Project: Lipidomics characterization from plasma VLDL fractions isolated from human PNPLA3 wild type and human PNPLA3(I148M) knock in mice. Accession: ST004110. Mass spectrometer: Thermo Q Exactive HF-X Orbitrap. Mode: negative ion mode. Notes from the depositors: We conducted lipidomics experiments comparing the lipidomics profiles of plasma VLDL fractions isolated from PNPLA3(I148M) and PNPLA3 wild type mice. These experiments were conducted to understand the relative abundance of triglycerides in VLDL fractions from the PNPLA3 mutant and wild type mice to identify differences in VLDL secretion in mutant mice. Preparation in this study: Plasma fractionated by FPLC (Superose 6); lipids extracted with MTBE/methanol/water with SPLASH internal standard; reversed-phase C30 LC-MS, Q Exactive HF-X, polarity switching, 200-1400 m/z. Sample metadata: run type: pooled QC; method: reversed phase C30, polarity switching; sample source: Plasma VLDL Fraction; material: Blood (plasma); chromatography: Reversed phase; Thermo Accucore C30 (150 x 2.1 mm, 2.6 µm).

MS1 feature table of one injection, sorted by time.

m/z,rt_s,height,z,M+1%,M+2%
224.8780,836,1.4e5,-,-,-
1082.5566,836,1.2e5,-,-,-
762.6035,837,1.2e5,-,-,-
1014.5685,838,1.7e5,1,66,-
250.9807,838,1.5e5,-,-,-
689.5851,838,1.3e5,-,-,-
789.5859,838,1.1e5,-,-,-
303.9140,838,1.0e5,-,-,-
222.8783,838,9.0e4,-,-,-
220.8776,839,1.1e5,-,-,-
819.5774,839,1.1e5,-,-,-
454.4358,839,9.9e4,-,-,-
573.8918,839,8.7e4,-,-,-
249.1198,840,1.1e5,-,-,-
413.0909,840,9.2e4,-,-,-
788.5828,841,2.0e5,-,-,-
698.5154,841,1.5e5,1,49,-
846.5497,841,1.4e5,-,-,-
794.6336,841,1.1e5,-,-,-
736.5833,841,1.1e5,-,-,-
1533.9557,841,1.0e5,-,-,-
724.5306,842,1.6e5,-,-,-
372.1273,842,1.2e5,-,-,-
718.5414,842,9.2e4,-,-,-
1366.9780,843,1.4e5,-,-,-
737.5813,843,1.0e5,-,-,-
239.0671,843,9.2e4,-,-,-
638.8133,843,9.0e4,-,-,-
224.8803,843,1.8e5,-,-,-
666.5114,843,1.1e5,-,-,-
590.8984,843,9.6e4,-,-,-
854.5940,844,3.3e5,-,-,-
357.0638,844,3.2e5,-,-,-
249.9638,844,1.9e5,-,-,-
248.9367,844,1.9e5,2,36,-
1076.5278,844,1.3e5,-,-,-
507.2079,845,1.8e5,-,-,-
888.5920,845,1.1e5,-,-,-
280.0899,845,1.0e5,-,-,-
899.5685,845,1.0e5,-,-,-
